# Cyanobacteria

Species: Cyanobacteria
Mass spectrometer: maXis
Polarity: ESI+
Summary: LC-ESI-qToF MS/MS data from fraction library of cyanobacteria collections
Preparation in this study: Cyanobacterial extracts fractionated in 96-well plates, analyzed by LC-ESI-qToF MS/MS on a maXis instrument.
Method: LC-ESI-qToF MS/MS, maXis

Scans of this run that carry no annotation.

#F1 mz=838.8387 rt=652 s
[129.0937]=14 [158.9644]=18 [172.1088]=12 [200.9517]=17 [213.0804]=13 [216.1389]=12 [226.9518]=100 [265.9612]=16 [299.7282]=12 [362.9280]=26 [430.9129]=20 [438.5064]=15 [491.3179]=24 [498.8974]=15 [532.0427]=12 [566.8865]=29 [614.2629]=12 [634.8627]=14 [648.7344]=13 [650.9363]=12 [702.8663]=24 [751.1857]=14 [770.8530]=21 [771.4742]=17 [772.4888]=17 [791.7183]=13 [836.5594]=13 [837.1813]=13

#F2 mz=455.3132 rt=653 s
[129.9865]=2 [135.0843]=2 [156.0703]=2 [158.9653]=2 [175.0157]=4 [184.8932]=4 [185.8931]=2 [193.0361]=3 [213.1623]=2 [221.1422]=2 [240.2737]=2 [252.8771]=2 [254.1347]=2 [254.2775]=2 [262.0512]=2 [289.0952]=2 [315.1592]=3 [321.8617]=2 [374.0103]=2 [375.7714]=2 [385.2284]=2 [385.2831]=2 [385.8966]=2 [388.8452]=2 [416.3771]=2 [452.5311]=4 [453.2523]=3 [455.3151]=100

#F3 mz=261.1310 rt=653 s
[150.0893]=3 [163.0361]=3 [186.0927]=4 [234.8930]=4 [237.1740]=5 [251.0885]=3 [259.0731]=4 [259.1139]=6 [259.1484]=11 [259.2806]=3 [261.1315]=100

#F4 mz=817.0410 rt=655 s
[99.0913]=8 [101.0624]=10 [158.9681]=16 [181.1362]=8 [226.9543]=15 [250.1940]=11 [271.9965]=8 [303.2369]=8 [308.8984]=8 [313.2722]=13 [335.2126]=9 [353.2531]=8 [516.8585]=9 [537.2173]=8 [555.3914]=10 [609.5096]=8 [620.4020]=8 [668.4517]=8 [679.5707]=10 [780.5165]=10 [805.7835]=9 [806.0660]=8 [812.8780]=11 [813.5661]=9 [813.8066]=14 [815.2460]=12 [815.5126]=100 [817.0347]=13

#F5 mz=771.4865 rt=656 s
[80.1074]=12 [158.9653]=23 [219.1579]=12 [226.9527]=97 [287.1866]=12 [295.1980]=12 [300.1978]=17 [362.9358]=15 [410.2675]=13 [417.2509]=16 [430.9109]=26 [438.2963]=12 [475.8211]=11 [497.3183]=12 [498.9013]=30 [562.8687]=22 [563.4092]=16 [563.8541]=12 [566.8982]=17 [583.8654]=12 [634.8725]=15 [702.8676]=16 [733.7474]=12 [769.2598]=20 [769.5107]=18 [769.5192]=36 [769.7642]=22 [771.4884]=100

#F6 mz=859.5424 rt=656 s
[126.0727]=9 [226.9506]=24 [252.8813]=10 [264.1593]=10 [264.8909]=10 [265.9617]=15 [283.3243]=11 [320.8699]=15 [321.2551]=9 [362.9291]=12 [430.9130]=14 [438.5072]=48 [439.5055]=20 [441.2957]=15 [442.2903]=14 [449.3189]=11 [456.8333]=21 [495.5689]=9 [719.8548]=9 [723.1118]=9 [805.7929]=9 [818.7777]=9 [837.8978]=9 [842.3079]=11 [842.8307]=9 [856.2715]=9 [857.5067]=16 [859.5412]=100

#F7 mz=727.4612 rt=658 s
[179.1192]=11 [185.1165]=13 [208.1047]=11 [216.9238]=12 [223.1386]=12 [226.9521]=20 [230.1164]=11 [252.8726]=11 [257.8348]=12 [288.1924]=12 [387.2466]=11 [420.8319]=11 [456.8387]=23 [490.3082]=11 [509.2257]=12 [511.8384]=11 [566.8276]=11 [613.4359]=13 [619.9302]=13 [658.4266]=11 [665.4746]=11 [677.7552]=11 [685.4208]=22 [707.2269]=12 [725.4205]=17 [725.4576]=12 [725.6436]=19 [727.4641]=100

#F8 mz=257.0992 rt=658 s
[133.0862]=7 [195.0016]=9 [198.0063]=7 [224.1565]=9 [239.1489]=7 [255.1224]=7 [255.1885]=7 [257.0991]=100

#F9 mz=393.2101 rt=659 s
[152.0661]=4 [155.0726]=4 [156.9494]=6 [158.9680]=4 [226.9458]=3 [227.9601]=4 [308.0943]=5 [331.2017]=6 [334.2913]=4 [377.2509]=5 [390.3670]=4 [393.2115]=100

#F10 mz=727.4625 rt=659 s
[159.1387]=7 [201.1358]=8 [226.9540]=12 [243.1671]=7 [267.1797]=7 [289.1870]=7 [302.2015]=9 [308.7235]=8 [310.2150]=7 [330.2317]=8 [362.9282]=8 [366.7220]=7 [446.2870]=8 [450.7717]=7 [524.8617]=10 [525.3497]=7 [556.3110]=7 [590.4149]=8 [592.8093]=10 [604.4051]=8 [657.3757]=9 [672.9564]=7 [684.9826]=10 [686.4295]=13 [707.4604]=8 [724.6397]=10 [725.6488]=10 [727.4627]=100

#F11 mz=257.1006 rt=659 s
[108.0788]=7 [189.0941]=6 [201.0540]=8 [215.1489]=6 [219.2141]=8 [239.1370]=7 [240.1475]=7 [240.2339]=7 [245.0796]=9 [255.1720]=13 [257.1002]=100

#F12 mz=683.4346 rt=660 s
[149.0453]=5 [205.0556]=6 [226.9550]=18 [226.9815]=8 [229.0341]=8 [253.1904]=7 [282.0463]=5 [291.1975]=6 [362.9334]=6 [432.9464]=6 [438.7801]=8 [447.3513]=5 [481.2725]=5 [494.5797]=5 [569.3757]=5 [583.3947]=6 [597.3158]=5 [601.8830]=5 [613.3350]=8 [622.4261]=6 [663.8797]=6 [670.6969]=12 [671.1763]=8 [675.3179]=5 [679.4709]=8 [681.4137]=6 [681.7101]=7 [683.4362]=100

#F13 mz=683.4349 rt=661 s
[221.0800]=6 [226.9542]=12 [227.9567]=6 [273.1757]=7 [281.0507]=9 [281.1141]=5 [313.1872]=6 [320.8544]=6 [349.2242]=7 [418.8051]=6 [430.0916]=6 [459.2917]=5 [482.3202]=5 [494.5665]=15 [502.3193]=5 [521.9014]=5 [549.3564]=6 [612.4258]=5 [614.3507]=7 [615.3401]=6 [636.2100]=5 [650.9089]=7 [670.9537]=5 [679.4713]=5 [680.4158]=6 [681.4146]=6 [681.5402]=8 [683.4346]=100

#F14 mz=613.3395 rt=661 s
[123.1158]=10 [226.9492]=13 [254.2907]=9 [268.2931]=9 [271.1306]=9 [281.0482]=13 [282.2866]=13 [283.2672]=11 [302.1872]=8 [310.0007]=8 [355.0728]=10 [356.0732]=11 [356.2364]=10 [362.9239]=8 [415.0177]=9 [424.3709]=11 [445.8408]=9 [456.0090]=8 [510.2816]=9 [560.3074]=9 [572.8089]=8 [573.4617]=8 [577.3574]=9 [610.3441]=9 [610.3871]=11 [611.1885]=15 [611.3422]=10 [613.3441]=100

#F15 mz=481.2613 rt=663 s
[127.1476]=8 [141.1324]=6 [152.0904]=6 [159.1335]=6 [166.0844]=9 [193.0886]=7 [197.9783]=6 [209.0423]=7 [217.1999]=6 [226.9528]=6 [228.2303]=11 [238.2542]=7 [256.2649]=21 [256.3063]=8 [270.3279]=7 [371.1598]=6 [416.6655]=8 [436.4896]=6 [439.5178]=8 [440.3485]=10 [441.3000]=18 [441.9830]=6 [442.3064]=7 [446.2821]=8 [464.4844]=7 [474.7969]=7 [478.3422]=7 [481.2607]=100

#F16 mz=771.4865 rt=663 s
[158.9625]=25 [226.9514]=48 [267.1631]=9 [294.2105]=9 [362.9250]=24 [430.9105]=37 [437.9711]=9 [498.9041]=38 [562.8590]=9 [566.9000]=8 [634.8669]=11 [679.4402]=9 [688.4656]=9 [700.3920]=10 [702.8497]=9 [718.4895]=9 [733.7364]=10 [754.5076]=9 [757.9064]=9 [758.2571]=14 [758.7504]=9 [767.5134]=9 [768.7843]=10 [769.0070]=16 [769.2658]=21 [769.5107]=18 [769.7566]=19 [771.4866]=100

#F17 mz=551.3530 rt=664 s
[156.0802]=7 [165.1010]=8 [215.0815]=6 [226.9542]=8 [248.1296]=6 [265.9576]=13 [268.3029]=10 [270.2428]=7 [321.2442]=9 [322.2760]=8 [333.2218]=10 [347.1927]=7 [349.1944]=13 [361.1441]=9 [379.1664]=9 [465.2396]=7 [467.1820]=7 [481.0492]=7 [481.2627]=29 [506.5325]=7 [534.5212]=7 [547.3058]=7 [548.5395]=8 [548.8621]=7 [549.1838]=7 [549.3037]=7 [549.3610]=12 [551.3560]=100

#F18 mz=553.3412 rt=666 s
[118.9988]=3 [173.0891]=3 [216.9236]=6 [254.2893]=3 [270.3139]=3 [281.2567]=4 [303.1488]=3 [322.1356]=3 [426.1630]=3 [427.2649]=3 [434.4489]=3 [441.2155]=13 [442.2210]=8 [482.2601]=3 [483.0751]=4 [497.2765]=100 [497.3544]=3 [498.2825]=26 [499.2847]=10 [508.5370]=6 [538.3638]=4 [550.4047]=3 [550.6240]=7 [551.2407]=5 [551.3528]=22 [551.6259]=5 [551.8252]=3

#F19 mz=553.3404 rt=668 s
[130.0135]=6 [165.1251]=6 [189.1277]=6 [217.1424]=6 [247.2602]=6 [252.9261]=7 [278.3428]=6 [282.3395]=6 [343.3295]=7 [352.9595]=6 [353.8725]=6 [378.9003]=7 [416.7888]=6 [431.0141]=6 [441.3103]=12 [442.3051]=13 [465.3430]=8 [482.3767]=8 [497.3822]=88 [498.3852]=44 [499.3894]=11 [522.4785]=6 [550.5583]=11 [550.6350]=7 [550.7357]=19 [551.1237]=6 [551.4702]=100 [551.7546]=7

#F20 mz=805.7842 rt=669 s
[142.9925]=35 [227.0466]=74 [266.0737]=46 [363.0806]=65 [393.3005]=34 [412.7736]=36 [431.0935]=96 [494.7678]=43 [499.1141]=44 [501.1106]=34 [532.6069]=34 [567.1147]=89 [635.1499]=88 [674.1650]=83 [742.2158]=39 [767.8469]=39 [769.3290]=40 [769.5867]=46 [769.8300]=100 [770.3411]=58 [773.1516]=38 [801.8125]=37 [801.8962]=47 [802.0320]=35 [802.8459]=34 [802.9093]=59 [803.8031]=39 [804.2230]=47

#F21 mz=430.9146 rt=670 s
[159.0336]=15 [184.9628]=7 [227.0476]=100 [228.0439]=9 [229.0517]=3 [285.2449]=3 [295.0608]=5 [361.2758]=4 [363.0761]=14 [415.4209]=7 [427.4904]=5 [428.4099]=6 [428.9090]=3 [429.3467]=4

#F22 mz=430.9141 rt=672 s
[149.0816]=11 [159.0302]=31 [168.1040]=5 [184.9668]=9 [227.0468]=100 [228.0519]=10 [252.9847]=6 [280.0269]=5 [295.0570]=5 [301.0333]=7 [318.2980]=7 [327.2819]=6 [345.2955]=8 [353.4141]=8 [361.2901]=5 [364.2816]=6 [415.4253]=12 [416.4320]=7 [428.4590]=5 [429.3594]=11

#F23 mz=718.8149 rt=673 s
[159.0249]=23 [173.1510]=34 [227.0471]=100 [244.0389]=35 [257.2389]=24 [266.0726]=31 [373.3880]=30 [387.3916]=24 [394.4208]=28 [397.3717]=28 [448.0837]=24 [451.4106]=25 [539.6012]=26 [552.2756]=24 [554.5938]=26 [599.1364]=25 [623.6575]=25 [631.6919]=25 [671.5106]=29 [689.8854]=27 [699.1289]=37 [701.2411]=34 [708.1691]=24 [713.7582]=24 [715.7204]=24 [716.8515]=34 [716.8983]=24 [718.8249]=24

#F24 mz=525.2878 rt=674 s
[108.1032]=10 [184.9321]=9 [210.1631]=12 [213.1486]=10 [252.9674]=9 [283.2325]=9 [298.3319]=11 [319.0638]=11 [320.9688]=9 [321.9359]=11 [331.1327]=11 [352.9821]=9 [355.3045]=10 [370.2331]=9 [386.9162]=9 [388.9250]=10 [393.2888]=9 [408.2910]=10 [441.2623]=9 [449.5221]=9 [456.3805]=10 [478.6989]=9 [490.4060]=12 [520.8012]=9 [522.7064]=100 [523.4270]=11 [523.6622]=14 [523.7103]=50

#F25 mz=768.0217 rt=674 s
[157.1640]=12 [158.9986]=31 [226.9996]=100 [360.1118]=10 [363.0033]=32 [373.8150]=11 [374.6506]=13 [408.0256]=14 [431.0000]=14 [455.3903]=11 [499.0049]=31 [548.9579]=11 [567.0143]=13 [588.5074]=11 [621.5399]=11 [635.0071]=35 [643.0787]=11 [695.6092]=11 [703.0224]=11 [722.1332]=13 [723.6398]=13 [732.6281]=13 [732.8995]=11 [733.1293]=23 [733.3818]=19 [733.6332]=19 [755.4142]=11 [763.9342]=15

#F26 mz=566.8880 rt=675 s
[91.0000]=17 [122.1211]=13 [155.1000]=13 [172.9532]=13 [184.9290]=14 [226.9990]=100 [227.1608]=13 [227.2208]=13 [232.1681]=15 [266.0235]=13 [274.0661]=12 [287.2197]=12 [287.2669]=13 [295.0106]=33 [296.0334]=14 [363.0035]=61 [364.0057]=21 [388.3079]=13 [431.0067]=45 [450.1644]=12 [523.5674]=16 [526.3311]=13 [548.6928]=18 [549.6864]=13 [550.6949]=14 [564.4759]=13 [564.6172]=14 [564.7229]=20

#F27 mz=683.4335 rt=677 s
[117.1366]=46 [134.1197]=45 [164.9960]=43 [173.1542]=45 [186.2029]=51 [227.0438]=60 [227.2229]=43 [236.2500]=79 [281.3183]=44 [287.3164]=43 [297.3052]=45 [314.3583]=54 [325.2046]=41 [343.1580]=44 [388.7377]=40 [457.4689]=41 [461.2090]=42 [512.1872]=44 [556.0964]=41 [577.6893]=40 [613.5939]=100 [657.2177]=43 [668.8480]=46 [670.4037]=41 [680.7733]=58 [681.2662]=48 [681.7092]=91 [681.7536]=42

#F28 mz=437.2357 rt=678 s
[135.1361]=60 [165.0856]=60 [184.9685]=100 [211.2041]=78 [252.9789]=79 [254.9747]=57 [310.8811]=64 [315.2981]=63 [321.0021]=63 [322.0056]=60 [367.3555]=49 [369.3957]=51 [372.3205]=60 [373.9434]=67 [378.8986]=55 [409.9027]=57 [412.4579]=70 [434.9974]=51 [435.3645]=66 [435.4203]=45 [435.4462]=85 [435.4913]=63

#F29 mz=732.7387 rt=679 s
[113.1150]=25 [217.1677]=22 [227.0475]=100 [321.0043]=22 [406.1876]=24 [431.0937]=83 [432.2039]=22 [447.1593]=26 [468.5061]=22 [482.0285]=24 [499.1065]=24 [515.1026]=23 [525.5829]=22 [533.5721]=22 [563.6289]=27 [567.1222]=40 [604.8976]=23 [605.6567]=26 [665.1374]=29 [696.2455]=24 [696.5122]=39 [703.1433]=36 [708.8027]=28 [719.1750]=22 [724.4591]=22 [728.7658]=30 [729.7658]=55 [730.7861]=31

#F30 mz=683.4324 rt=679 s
[156.1382]=24 [185.1860]=30 [188.1942]=25 [188.8858]=25 [189.1704]=23 [196.2193]=23 [227.0484]=100 [227.1364]=23 [233.1975]=24 [236.2437]=39 [251.1433]=23 [266.0788]=25 [364.0725]=30 [392.1763]=32 [402.4330]=29 [474.5685]=31 [482.5356]=27 [498.0285]=25 [564.8347]=26 [613.5950]=52 [613.7325]=28 [617.7781]=35 [639.8209]=23 [651.6934]=37 [670.7142]=30 [679.7898]=28 [680.8551]=26 [681.7012]=32

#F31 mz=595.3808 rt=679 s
[106.9967]=24 [113.1086]=31 [133.0409]=25 [151.1932]=28 [176.1799]=31 [184.9693]=26 [227.0524]=100 [253.0048]=24 [257.0708]=29 [331.3148]=24 [361.3939]=30 [363.0816]=27 [428.4008]=30 [431.0941]=35 [457.0333]=46 [492.7525]=35 [493.7596]=30 [494.7553]=29 [509.4872]=46 [511.4135]=24 [525.5027]=41 [538.8317]=35 [548.5325]=32 [553.6965]=26 [568.5072]=30 [592.9010]=38 [593.5942]=31 [593.6961]=33

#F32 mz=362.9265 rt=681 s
[91.0191]=6 [125.0904]=6 [149.0882]=5 [159.0314]=45 [161.0391]=6 [184.2095]=6 [184.9758]=8 [227.0075]=6 [227.0482]=100 [228.0524]=7 [229.0546]=6 [229.1992]=7 [293.3289]=6 [294.3340]=5 [297.3608]=9 [303.3256]=5 [305.2826]=5 [323.4021]=5 [334.4093]=6 [360.3995]=7 [361.2947]=18 [361.3880]=10 [361.4214]=8

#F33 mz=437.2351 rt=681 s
[101.0486]=66 [149.1636]=66 [184.9668]=78 [229.0697]=63 [252.9780]=53 [253.9875]=71 [266.0724]=51 [317.3804]=53 [321.0021]=54 [321.9968]=76 [349.3410]=57 [358.9837]=51 [371.3176]=54 [395.3920]=68 [434.4460]=68 [435.3964]=100 [435.4643]=54 [435.5130]=60

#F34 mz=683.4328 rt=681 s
[122.1446]=57 [148.1297]=78 [221.2390]=64 [227.0454]=88 [236.2475]=100 [268.1090]=82 [302.3003]=65 [305.0963]=58 [311.2397]=68 [315.3092]=70 [363.0971]=73 [369.3389]=66 [387.4641]=61 [430.2737]=64 [446.5234]=81 [446.5388]=66 [456.5488]=59 [483.5465]=61 [487.4986]=58 [495.4510]=62 [546.1484]=58 [570.7073]=59 [614.5935]=70 [617.6845]=86 [637.0900]=61 [650.6931]=72 [681.2938]=59 [681.7001]=85

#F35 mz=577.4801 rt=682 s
[119.1318]=31 [139.1719]=36 [163.1759]=31 [180.0430]=32 [223.2473]=29 [227.0470]=30 [229.0488]=38 [235.2284]=71 [240.0632]=40 [248.2717]=43 [257.2915]=29 [323.3309]=37 [413.3286]=41 [441.4926]=36 [464.6713]=35 [488.5458]=32 [496.4535]=35 [510.7798]=31 [529.6035]=47 [552.8265]=33 [560.8557]=32 [574.5903]=72 [574.6777]=33 [574.7380]=47 [575.4849]=34 [575.6149]=76 [575.7511]=100 [577.4866]=33

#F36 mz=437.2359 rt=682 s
[184.9701]=49 [198.0588]=35 [252.9736]=37 [295.0349]=39 [351.3050]=50 [352.2570]=34 [374.2139]=41 [381.7491]=39 [389.0060]=42 [400.3957]=33 [424.1313]=33 [434.4299]=42 [434.4685]=100 [435.4028]=57 [435.4709]=39 [435.5218]=36

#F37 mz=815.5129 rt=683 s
[133.0434]=53 [160.0530]=51 [228.2241]=53 [263.2779]=67 [352.2682]=55 [363.0818]=81 [368.3988]=51 [405.4344]=55 [415.3466]=61 [430.4393]=54 [489.1928]=71 [515.1351]=54 [516.1160]=74 [545.1771]=49 [557.0281]=49 [591.7458]=60 [627.7893]=52 [745.1963]=55 [767.8262]=55 [773.3079]=55 [780.3710]=59 [780.8492]=54 [784.0845]=58 [790.8773]=52 [795.0985]=57 [796.3659]=100 [811.8459]=51 [813.3778]=62

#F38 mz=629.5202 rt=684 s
[51.9514]=19 [122.1466]=21 [176.1930]=23 [200.1848]=19 [206.2489]=19 [227.0450]=36 [294.0127]=18 [335.3925]=17 [345.4189]=33 [371.3766]=19 [373.4419]=100 [374.4364]=20 [376.3804]=19 [387.4119]=18 [387.4565]=18 [388.4556]=18 [451.4038]=19 [462.1120]=18 [501.6019]=22 [563.6075]=19 [581.5768]=19 [585.7079]=17 [586.8309]=19 [626.1928]=18 [626.7311]=42 [626.7859]=22 [627.6377]=34 [627.7447]=32

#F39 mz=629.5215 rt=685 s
[108.1217]=11 [150.1935]=13 [159.0271]=13 [161.2080]=12 [171.0805]=14 [171.0988]=12 [175.1744]=12 [191.1823]=11 [213.1612]=13 [229.1806]=11 [266.0719]=15 [301.3451]=11 [322.1032]=15 [332.3549]=13 [343.3277]=11 [373.4368]=100 [374.4389]=24 [387.4565]=18 [388.4042]=12 [401.4792]=13 [403.4833]=14 [417.4412]=12 [423.3841]=11 [561.4797]=11 [612.7752]=12 [625.7269]=30 [626.7390]=31 [627.7364]=27

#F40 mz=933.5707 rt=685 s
[227.0480]=86 [363.0792]=48 [431.0838]=52 [473.4328]=39 [475.4334]=31 [477.6627]=35 [483.5367]=32 [487.4192]=66 [488.4196]=49 [519.4562]=35 [545.4749]=37 [547.4985]=53 [550.4792]=59 [551.4944]=32 [573.4794]=54 [575.4987]=54 [578.5338]=57 [624.5593]=36 [636.5643]=100 [637.5583]=65 [666.5727]=32 [671.6132]=33 [771.1775]=37 [856.9055]=31 [907.1860]=34 [916.9387]=61 [931.8987]=37 [931.9846]=32

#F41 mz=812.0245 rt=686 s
[227.0468]=100 [265.0954]=43 [307.0215]=43 [331.3178]=40 [363.0810]=62 [375.4151]=62 [397.3847]=42 [402.1050]=92 [412.7568]=39 [477.6714]=41 [499.1047]=75 [541.4633]=55 [549.0820]=44 [559.3685]=51 [607.6611]=46 [742.1693]=69 [744.7822]=46 [769.5677]=40 [772.4310]=41 [776.6692]=43 [780.6020]=44 [794.8635]=54 [794.9236]=52 [795.1077]=47 [796.6683]=46 [809.9171]=57 [810.0403]=41 [810.1982]=45

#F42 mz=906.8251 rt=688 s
[159.0338]=18 [227.0466]=100 [228.0499]=10 [288.3189]=9 [295.0626]=10 [405.4522]=8 [431.0978]=10 [441.4720]=8 [494.7714]=23 [495.7796]=9 [499.1128]=11 [514.8657]=8 [523.4473]=10 [532.4073]=8 [567.1253]=16 [609.4817]=15 [635.1383]=33 [703.1521]=13 [704.1724]=14 [771.1703]=22 [772.1804]=8 [857.6876]=9 [885.9548]=10 [902.9366]=10 [903.9384]=49 [904.0179]=9 [904.9408]=21 [905.0106]=10

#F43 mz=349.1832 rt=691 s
[220.1032]=65 [279.2668]=72 [286.2763]=89 [304.2668]=62 [305.2781]=55 [324.1482]=54 [327.8142]=71 [347.2791]=100 [347.3327]=62 [347.3989]=83

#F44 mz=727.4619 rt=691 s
[107.0136]=36 [107.1330]=34 [159.0329]=43 [184.9681]=54 [207.2229]=37 [221.0108]=34 [227.0488]=67 [243.2728]=37 [251.2483]=38 [252.9804]=97 [259.2852]=45 [317.3885]=36 [349.3309]=38 [351.0893]=34 [374.3995]=42 [454.3882]=34 [513.0554]=36 [563.6231]=52 [607.6794]=42 [663.7338]=45 [668.0797]=41 [685.7226]=100 [686.7269]=41 [690.3302]=42 [694.2480]=35 [695.7479]=38 [709.8127]=34 [725.8076]=36

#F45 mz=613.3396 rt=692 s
[209.1316]=51 [227.0483]=49 [245.9753]=47 [274.2530]=49 [283.1692]=41 [301.0979]=43 [301.2983]=44 [333.3446]=42 [335.3793]=44 [339.1485]=51 [355.2230]=49 [409.0869]=44 [435.7678]=45 [438.5231]=49 [440.6893]=44 [497.0179]=49 [543.5526]=41 [567.5509]=44 [577.6159]=44 [592.7314]=42 [609.6582]=53 [609.7123]=51 [610.3367]=59 [610.6741]=46 [610.7729]=47 [611.5714]=43 [611.6007]=100 [611.7513]=66

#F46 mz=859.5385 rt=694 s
[191.1649]=47 [226.9997]=99 [266.0225]=50 [284.8804]=54 [303.2589]=42 [307.2721]=44 [320.9340]=46 [363.0081]=46 [367.2718]=41 [395.3689]=46 [399.6787]=43 [431.0098]=71 [441.3998]=79 [485.8908]=43 [494.6709]=58 [495.6747]=54 [558.8389]=60 [587.8476]=42 [589.3687]=45 [613.0774]=44 [680.6270]=51 [790.7786]=41 [817.2366]=53 [820.7112]=50 [831.7233]=41 [856.9993]=100 [857.4949]=77 [857.7681]=56

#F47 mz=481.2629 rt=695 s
[130.0133]=58 [159.0009]=70 [243.9906]=83 [257.3226]=62 [261.1877]=58 [283.1649]=55 [294.9956]=74 [339.8380]=80 [342.3463]=65 [345.9526]=79 [347.3238]=62 [362.0741]=58 [363.0027]=68 [371.2530]=45 [411.8130]=77 [441.3911]=100 [442.3979]=82 [446.3828]=56 [478.3276]=95 [478.4276]=79 [479.2991]=62 [479.3468]=44

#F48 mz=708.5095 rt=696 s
[158.9985]=13 [226.9966]=12 [250.2107]=8 [383.2227]=13 [402.0135]=10 [417.3451]=8 [434.3203]=8 [439.2963]=31 [440.3045]=17 [441.2878]=9 [474.4803]=12 [495.3683]=100 [496.3687]=46 [497.3823]=14 [551.4468]=37 [552.4418]=24 [553.4468]=11 [607.5134]=14 [608.5264]=8 [663.5898]=69 [664.5970]=43 [665.6004]=15 [696.1236]=8 [704.9512]=9 [705.5399]=8 [705.9500]=9 [706.5533]=9 [706.6895]=13

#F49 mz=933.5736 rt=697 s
[227.0466]=37 [257.0278]=22 [271.1936]=58 [274.2009]=20 [389.0153]=29 [431.0973]=35 [445.1635]=24 [452.4890]=22 [454.3625]=20 [479.4256]=20 [487.4206]=23 [517.4752]=31 [545.4852]=64 [546.4843]=60 [565.4683]=32 [567.1267]=27 [605.5293]=94 [606.5248]=100 [607.5274]=27 [630.5444]=25 [653.5652]=29 [691.5966]=78 [692.6064]=62 [693.5972]=21 [730.7371]=21 [839.8908]=24 [915.9448]=20 [931.9790]=23

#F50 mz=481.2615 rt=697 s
[183.1749]=36 [199.1205]=34 [205.2056]=29 [210.2032]=38 [225.1503]=31 [255.2659]=41 [265.3211]=41 [266.0724]=32 [295.0634]=29 [305.3760]=33 [308.2072]=34 [312.7073]=32 [345.3104]=31 [413.2404]=35 [439.4447]=34 [441.4779]=100 [442.4920]=24 [462.7130]=34 [479.4268]=32 [479.7310]=25

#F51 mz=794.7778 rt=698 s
[130.0409]=11 [136.1692]=100 [137.1721]=11 [266.0786]=13 [266.2930]=8 [363.0853]=11 [401.4231]=9 [431.0987]=10 [460.4873]=8 [461.4917]=8 [463.4720]=15 [463.9690]=9 [504.5532]=8 [607.6469]=10 [676.7437]=9 [685.7158]=9 [708.9560]=9 [714.7718]=10 [721.7928]=9 [727.7675]=16 [730.2407]=9 [756.5034]=10 [758.5630]=13 [759.0900]=13 [778.2908]=10 [791.9039]=9 [792.7775]=10 [792.9382]=10
